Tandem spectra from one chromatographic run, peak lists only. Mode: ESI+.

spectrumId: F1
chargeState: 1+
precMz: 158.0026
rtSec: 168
No.|mz|Intensity
1|55.9351|2973
2|70.9584|449
3|72.0813|1019
4|72.9377|1329
5|73.9455|391
6|78.9975|1578
7|88.9688|738
8|90.9479|1188
9|90.9770|2795
10|95.0857|302
11|97.0079|5019
12|98.0967|837
13|102.0916|202
14|106.9921|8432
15|107.9505|1103
16|111.9685|498
17|112.0759|240
18|113.9638|3835
19|117.9347|206
20|125.0024|9999
21|125.9610|539
22|128.9506|4052
23|131.9740|1860
24|135.9451|2147
25|141.9584|236
26|146.9610|1517
27|148.0185|269
28|149.9845|225
29|153.9555|639
30|158.0027|268
END

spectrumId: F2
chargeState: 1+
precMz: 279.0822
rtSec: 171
No.|mz|Intensity
1|69.0653|763
2|80.9483|9999
3|82.9453|4559
4|84.9282|947
5|90.9770|3065
6|133.0936|848
7|144.9274|1091
8|149.0233|3182
9|160.0038|923
10|164.9203|1153
11|219.0565|9887
END

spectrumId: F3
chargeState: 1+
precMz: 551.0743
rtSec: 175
No.|mz|Intensity
1|71.9825|312
2|201.9904|3982
3|202.9941|333
4|298.0225|9999
5|299.0259|1042
6|300.0191|207
END

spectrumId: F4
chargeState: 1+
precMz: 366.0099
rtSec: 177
No.|mz|Intensity
1|59.8906|517
2|69.0707|523
3|90.9770|1963
4|117.0752|554
5|130.0039|563
6|201.9903|4043
7|221.0765|646
8|298.0227|9999
9|299.0260|1654
END

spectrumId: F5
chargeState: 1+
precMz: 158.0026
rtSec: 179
No.|mz|Intensity
1|55.9351|3227
2|70.0658|642
3|70.9585|365
4|71.0497|208
5|72.0813|1550
6|72.9376|1435
7|78.9975|1633
8|88.9689|753
9|90.9480|1267
10|90.9770|4357
11|95.0859|310
12|97.0078|4729
13|98.0965|978
14|99.0443|224
15|106.9921|8603
16|107.9505|1131
17|108.9587|234
18|111.9685|385
19|112.0757|317
20|113.9638|4494
21|125.0024|9999
22|125.9611|511
23|128.9507|5234
24|130.0075|208
25|131.9740|1766
26|135.9451|2510
27|141.1384|255
28|141.9586|206
29|146.9611|1822
30|148.0184|212
31|149.9849|329
32|153.9558|677
33|158.0028|280
END

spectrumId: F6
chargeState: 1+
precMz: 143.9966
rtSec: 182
No.|mz|Intensity
1|56.9655|270
2|58.0658|332
3|62.9297|210
4|72.0813|1362
5|84.9601|7519
6|85.0764|335
7|97.0078|342
8|98.0603|412
9|98.0967|349
10|100.1123|9999
11|101.1157|352
12|102.0133|225
13|102.9705|1187
14|103.9558|364
15|114.1152|3960
16|115.1186|241
17|116.9719|207
18|120.0236|1400
19|120.9808|436
20|121.9661|2030
21|122.0192|597
END

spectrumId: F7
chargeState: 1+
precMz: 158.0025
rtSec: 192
No.|mz|Intensity
1|55.9351|1881
2|70.0657|491
3|72.0813|1599
4|72.9376|825
5|73.9454|266
6|73.9658|202
7|78.9974|1920
8|86.0966|273
9|88.9688|521
10|90.9481|965
11|90.9770|5136
12|95.0858|353
13|97.0079|4321
14|98.0968|1010
15|106.9921|9125
16|107.9506|838
17|111.9686|375
18|113.9637|4204
19|114.9715|312
20|125.0024|9999
21|125.9609|473
22|128.9506|4504
23|130.0078|336
24|131.9741|2340
25|135.9451|1909
26|136.1136|214
27|141.1385|401
28|146.9611|1188
29|149.9847|456
30|153.9557|682
END

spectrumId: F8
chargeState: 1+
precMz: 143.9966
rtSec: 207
No.|mz|Intensity
1|58.0659|230
2|62.9298|381
3|72.0813|1837
4|84.9601|5078
5|85.0766|320
6|97.0079|373
7|98.0605|375
8|98.0969|371
9|100.1123|9999
10|101.1159|313
11|102.9704|956
12|103.9556|612
13|114.1152|3127
14|115.1186|238
15|120.0235|1172
16|120.9810|370
17|121.9661|2479
18|122.0193|398
END

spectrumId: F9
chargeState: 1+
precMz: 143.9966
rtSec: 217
No.|mz|Intensity
1|58.0658|250
2|62.9297|433
3|72.0813|1600
4|84.9601|5126
5|85.0765|276
6|88.0761|226
7|97.0078|245
8|98.0967|428
9|100.1123|9999
10|101.1157|222
11|102.0132|247
12|102.9705|1029
13|103.9557|856
14|114.1152|3330
15|120.0236|1395
16|120.9808|346
17|121.9661|2976
18|122.0193|311
END

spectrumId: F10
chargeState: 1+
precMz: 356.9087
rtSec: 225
No.|mz|Intensity
1|80.9483|726
2|81.8694|428
3|90.9770|9999
4|96.9220|662
5|143.8222|625
6|220.9343|8583
7|221.9366|525
8|223.1178|511
9|271.9702|516
10|288.9211|2245
11|343.0450|576
END

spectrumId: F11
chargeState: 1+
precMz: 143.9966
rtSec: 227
No.|mz|Intensity
1|55.0549|314
2|58.0658|381
3|62.9297|567
4|72.0814|1770
5|84.9601|5356
6|85.0764|312
7|97.0079|323
8|98.0604|219
9|98.0966|448
10|100.1123|9999
11|101.1156|380
12|102.9703|827
13|103.9558|1039
14|114.1152|2859
15|115.1186|314
16|116.9718|223
17|120.0235|1123
18|120.9806|409
19|121.9661|3012
END

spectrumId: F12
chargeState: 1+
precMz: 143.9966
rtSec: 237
No.|mz|Intensity
1|58.0658|359
2|62.9297|671
3|72.0813|1908
4|79.0183|608
5|84.9601|3642
6|85.0764|225
7|88.0234|262
8|98.0967|464
9|100.1123|9999
10|101.1155|267
11|102.9704|628
12|103.9557|1099
13|114.1152|2268
14|115.1188|282
15|116.9719|214
16|120.0236|923
17|120.9807|300
18|121.9661|3254
END

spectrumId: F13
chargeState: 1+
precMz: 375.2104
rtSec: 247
No.|mz|Intensity
1|84.0436|740
2|90.9770|2971
3|100.1322|738
4|218.1662|688
5|244.2975|687
6|267.0938|851
7|274.9360|764
8|355.3348|728
9|375.2112|9999
END

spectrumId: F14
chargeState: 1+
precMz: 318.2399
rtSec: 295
No.|mz|Intensity
1|54.0716|477
2|55.0112|511
3|57.0051|481
4|59.0499|559
5|64.9780|662
6|80.9483|1931
7|81.0704|594
8|90.9770|1824
9|95.0860|810
10|109.1012|859
11|221.9196|812
12|253.7187|613
13|254.8438|1189
14|270.2785|1067
15|273.9600|674
16|318.2397|9999
END

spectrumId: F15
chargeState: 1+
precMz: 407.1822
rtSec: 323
No.|mz|Intensity
1|80.9483|1698
2|82.9454|1097
3|90.9770|8759
4|103.0850|656
5|158.9641|792
6|215.0907|724
7|220.9339|1158
8|234.7897|760
9|272.9442|1709
10|407.1820|9999
END

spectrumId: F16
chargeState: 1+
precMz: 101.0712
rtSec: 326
No.|mz|Intensity
1|56.9655|1022
2|59.0610|9999
3|60.0450|3747
4|61.0403|552
5|74.0969|646
6|79.0183|449
7|88.0235|380
8|101.0712|562
END

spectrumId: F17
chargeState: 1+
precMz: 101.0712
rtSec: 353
No.|mz|Intensity
1|56.9655|522
2|59.0610|9999
3|60.0450|3393
4|61.0403|370
5|74.0970|372
6|79.0183|234
7|101.0711|603
END

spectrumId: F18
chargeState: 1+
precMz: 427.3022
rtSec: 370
No.|mz|Intensity
1|57.0562|159
2|80.9483|583
3|90.9770|1148
4|92.0263|201
5|107.9667|260
6|156.9872|199
7|191.0977|203
8|335.3250|223
9|385.7495|241
10|427.3021|9999
END

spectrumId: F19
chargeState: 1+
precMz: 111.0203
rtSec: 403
No.|mz|Intensity
1|69.0452|319
2|70.0657|833
3|72.9377|329
4|77.9992|425
5|83.0608|308
6|87.0044|9999
7|88.0046|6264
8|89.0023|3696
9|90.9480|338
10|96.0096|1130
11|97.0098|4480
12|98.0075|1866
13|100.0112|305
END

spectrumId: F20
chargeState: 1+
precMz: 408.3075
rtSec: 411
No.|mz|Intensity
1|81.0189|9999
2|83.0395|631
3|89.0600|961
4|90.9769|1171
5|94.0266|3000
6|101.0605|501
7|122.0576|544
8|136.0732|688
9|150.0884|1139
10|160.0583|493
11|164.1042|1283
12|178.1201|1736
13|195.1226|478
14|206.1508|954
15|221.1741|1485
16|243.2430|570
17|250.1770|6000
18|251.1805|1394
19|266.1716|2201
END

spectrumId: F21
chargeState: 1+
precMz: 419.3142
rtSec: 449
No.|mz|Intensity
1|54.0603|506
2|57.0706|1883
3|71.0861|5981
4|85.1016|3654
5|99.0968|606
6|149.0230|9999
7|178.0331|531
8|232.8884|629
9|252.1049|593
10|329.0348|676
11|335.9669|567
12|357.2859|631
END

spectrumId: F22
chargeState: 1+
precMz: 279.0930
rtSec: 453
No.|mz|Intensity
1|50.0102|325
2|51.0443|369
3|70.0657|543
4|92.9301|475
5|133.1017|465
6|149.0231|1077
7|154.9309|487
8|188.0927|445
9|219.0566|1499
10|221.1756|470
11|234.8838|494
12|274.7819|511
13|279.0927|9999
END

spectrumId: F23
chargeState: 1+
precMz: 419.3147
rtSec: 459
No.|mz|Intensity
1|57.0706|4309
2|71.0861|8847
3|72.0894|473
4|85.1016|5317
5|86.1049|414
6|127.1482|211
7|149.0231|9999
8|150.0264|942
9|167.0335|372
END

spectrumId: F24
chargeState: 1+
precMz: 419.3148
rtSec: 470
No.|mz|Intensity
1|57.0706|2822
2|71.0861|5522
3|72.0894|376
4|85.1016|3291
5|86.1049|334
6|149.0231|9999
7|150.0264|998
8|167.0336|286
END

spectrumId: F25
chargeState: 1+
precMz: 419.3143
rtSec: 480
No.|mz|Intensity
1|57.0706|3266
2|71.0861|6147
3|72.0894|293
4|77.9516|249
5|85.1015|3496
6|86.1050|337
7|96.1329|228
8|118.0375|246
9|122.9564|253
10|145.0393|225
11|149.0231|9999
12|150.0264|826
13|157.8056|268
14|160.0467|260
15|165.0679|205
16|167.0331|326
17|168.9550|267
18|175.8810|255
19|178.2112|222
20|220.2520|274
21|263.7091|290
22|282.7862|274
23|298.3009|291
24|322.7690|273
25|372.4605|286
END

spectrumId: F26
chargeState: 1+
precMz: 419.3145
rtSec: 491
No.|mz|Intensity
1|54.0270|301
2|57.0705|3286
3|71.0861|7055
4|72.9156|414
5|85.1016|3725
6|149.0231|9999
7|150.0263|1059
8|150.8193|412
9|208.1880|425
10|347.2567|427
11|347.2814|377
END

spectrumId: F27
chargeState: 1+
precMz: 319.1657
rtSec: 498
No.|mz|Intensity
1|90.9769|564
2|182.8939|336
3|184.8885|7568
4|213.1127|192
5|252.8757|1189
6|319.1657|9999
END

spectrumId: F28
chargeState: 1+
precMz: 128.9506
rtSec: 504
No.|mz|Intensity
1|77.9992|766
2|84.0812|226
3|86.0068|600
4|87.0044|9999
5|88.9529|333
6|96.0096|1108
7|111.9684|531
8|112.9669|431
9|113.9637|7489
END

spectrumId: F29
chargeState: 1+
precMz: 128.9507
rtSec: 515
No.|mz|Intensity
1|77.9992|802
2|86.0068|618
3|87.0044|9999
4|96.0096|1185
5|97.0079|203
6|111.9684|504
7|113.9638|7782
END

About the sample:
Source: Homo sapiens
Mass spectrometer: Q Exactive
Study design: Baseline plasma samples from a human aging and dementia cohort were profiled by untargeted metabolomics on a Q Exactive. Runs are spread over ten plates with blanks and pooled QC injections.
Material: blood plasma
Data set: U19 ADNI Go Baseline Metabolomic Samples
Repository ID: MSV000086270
